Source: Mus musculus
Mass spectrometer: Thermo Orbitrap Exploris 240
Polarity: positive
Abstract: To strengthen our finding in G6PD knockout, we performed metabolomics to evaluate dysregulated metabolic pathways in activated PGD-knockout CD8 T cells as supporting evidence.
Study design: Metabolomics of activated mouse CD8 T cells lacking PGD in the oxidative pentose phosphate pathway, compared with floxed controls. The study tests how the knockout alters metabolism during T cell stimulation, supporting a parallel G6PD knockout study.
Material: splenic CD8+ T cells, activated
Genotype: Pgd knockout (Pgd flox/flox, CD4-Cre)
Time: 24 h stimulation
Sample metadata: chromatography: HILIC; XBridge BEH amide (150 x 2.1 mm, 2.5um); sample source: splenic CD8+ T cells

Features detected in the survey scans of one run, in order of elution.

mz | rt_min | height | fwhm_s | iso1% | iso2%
538.387 | 6.86 | 1.0e5 | 4 | - | -
202.216 | 6.86 | 9.7e4 | 4 | - | -
371.327 | 6.86 | 9.0e4 | 4 | - | -
538.164 | 6.86 | 7.9e4 | 5 | - | -
200.237 | 6.86 | 6.7e4 | 5 | - | -
244.190 | 6.86 | 6.6e4 | 4 | - | -
552.403 | 6.86 | 6.2e4 | 4 | - | -
466.329 | 6.86 | 5.8e4 | 4 | - | -
500.277 | 6.86 | 5.5e4 | 5 | - | -
478.293 | 6.86 | 5.4e4 | 4 | - | -
421.271 | 6.86 | 5.2e4 | 4 | - | -
190.050 | 6.86 | 5.0e4 | 5 | - | -
977.325 | 6.86 | 4.9e4 | 5 | - | -
504.309 | 6.86 | 4.2e4 | 4 | - | -
211.107 | 6.86 | 3.7e4 | 4 | - | -
254.222 | 6.86 | 3.4e4 | 29 | - | -
145.032 | 6.86 | 3.2e4 | 7 | - | -
284.331 | 6.87 | 3.0e5 | 4 | - | -
180.065 | 6.87 | 2.9e5 | 5 | 9 | -
186.221 | 6.87 | 2.7e5 | 6 | 10 | -
393.240 | 6.87 | 2.3e5 | 5 | 20 | -
468.309 | 6.87 | 2.1e5 | 4 | - | -
437.266 | 6.87 | 2.0e5 | 5 | 27 | -
428.277 | 6.87 | 1.8e5 | 5 | 21 | -
510.136 | 6.87 | 1.5e5 | 5 | 25 | -
352.132 | 6.87 | 1.3e5 | 4 | - | -
476.277 | 6.87 | 1.2e5 | 5 | - | -
419.256 | 6.87 | 1.2e5 | 4 | 22 | -
459.250 | 6.87 | 8.6e4 | 4 | - | -
452.277 | 6.87 | 6.7e4 | 5 | - | -
227.658 | 6.87 | 6.3e4 | 14 | - | -
435.251 | 6.87 | 5.8e4 | 5 | - | -
472.555 | 6.87 | 5.1e4 | 17 | - | -
426.261 | 6.87 | 4.8e4 | 6 | - | -
715.097 | 6.87 | 4.7e4 | 13 | - | -
456.309 | 6.87 | 4.7e4 | 5 | - | -
709.032 | 6.87 | 4.1e4 | 7 | - | -
409.235 | 6.87 | 4.1e4 | 6 | - | -
526.557 | 6.87 | 3.7e4 | 17 | - | -
346.131 | 6.87 | 3.5e4 | 7 | - | -
485.266 | 6.87 | 3.4e4 | 4 | - | -
441.240 | 6.87 | 3.3e4 | 4 | - | -
133.086 | 6.89 | 4.3e5 | 13 | - | -
339.048 | 6.89 | 2.8e5 | 27 | - | -
337.051 | 6.89 | 1.5e5 | 27 | - | -
365.550 | 6.89 | 1.4e5 | 51 | - | -
312.547 | 6.89 | 1.4e5 | 21 | - | -
212.149 | 6.89 | 1.3e5 | 19 | - | -
202.086 | 6.89 | 1.2e5 | 5 | - | -
366.549 | 6.89 | 1.2e5 | 47 | - | -
709.057 | 6.89 | 1.0e5 | 28 | - | -
313.545 | 6.89 | 9.0e4 | 16 | - | -
182.190 | 6.89 | 5.5e4 | 12 | - | -
722.052 | 6.89 | 3.9e4 | 27 | - | -
712.990 | 6.89 | 3.8e4 | 12 | - | -
391.224 | 6.89 | 3.3e4 | 5 | - | -
364.142 | 6.89 | 3.2e4 | 11 | - | -
388.254 | 6.91 | 6.9e5 | 8 | 16 | -
305.157 | 6.91 | 5.2e5 | 7 | 10 | -
237.196 | 6.91 | 4.3e5 | 6 | 10 | -
432.280 | 6.91 | 2.5e5 | 8 | 18 | -
327.201 | 6.91 | 2.2e5 | 8 | 12 | -
713.034 | 6.91 | 1.7e5 | 22 | - | -
311.548 | 6.91 | 1.5e5 | 16 | - | -
476.307 | 6.91 | 1.3e5 | 8 | 20 | -
349.183 | 6.91 | 1.2e5 | 7 | 17 | -
367.547 | 6.91 | 7.0e4 | 45 | - | -
711.111 | 6.91 | 6.7e4 | 9 | - | -
449.192 | 6.91 | 6.5e4 | 7 | - | -
196.067 | 6.91 | 6.3e4 | 9 | - | -
168.123 | 6.91 | 5.4e4 | 31 | - | -
564.359 | 6.91 | 4.7e4 | 6 | - | -
711.004 | 6.91 | 4.2e4 | 7 | - | -
714.992 | 6.91 | 4.0e4 | 15 | - | -
471.556 | 6.91 | 3.7e4 | 27 | - | -
393.210 | 6.91 | 3.5e4 | 8 | - | -
500.055 | 6.91 | 3.3e4 | 16 | - | -
211.180 | 6.91 | 3.3e4 | 10 | - | -
141.067 | 6.93 | 3.0e5 | 18 | - | -
364.552 | 6.93 | 1.4e5 | 29 | - | -
605.062 | 6.93 | 1.0e5 | 23 | - | -
713.108 | 6.93 | 9.3e4 | 23 | - | -
715.105 | 6.93 | 7.9e4 | 14 | - | -
363.553 | 6.93 | 6.8e4 | 51 | - | -
520.332 | 6.93 | 6.2e4 | 5 | - | -
473.553 | 6.93 | 3.4e4 | 23 | - | -
143.064 | 6.94 | 1.8e5 | 18 | - | -
711.038 | 6.94 | 1.5e5 | 13 | - | -
389.056 | 6.94 | 9.2e4 | 18 | - | -
310.550 | 6.94 | 9.1e4 | 16 | - | -
130.163 | 6.94 | 5.9e4 | 9 | - | -
710.571 | 6.94 | 5.8e4 | 14 | - | -
550.562 | 6.94 | 3.7e4 | 18 | - | -
325.122 | 6.94 | 3.4e4 | 8 | - | -
122.096 | 6.96 | 6.6e5 | 16 | - | -
875.072 | 6.96 | 6.1e5 | 29 | 71 | 46
872.077 | 6.96 | 5.6e5 | 42 | - | -
550.063 | 6.96 | 4.5e5 | 17 | - | -
148.043 | 6.96 | 2.6e5 | 10 | - | -
715.031 | 6.96 | 1.6e5 | 13 | - | -
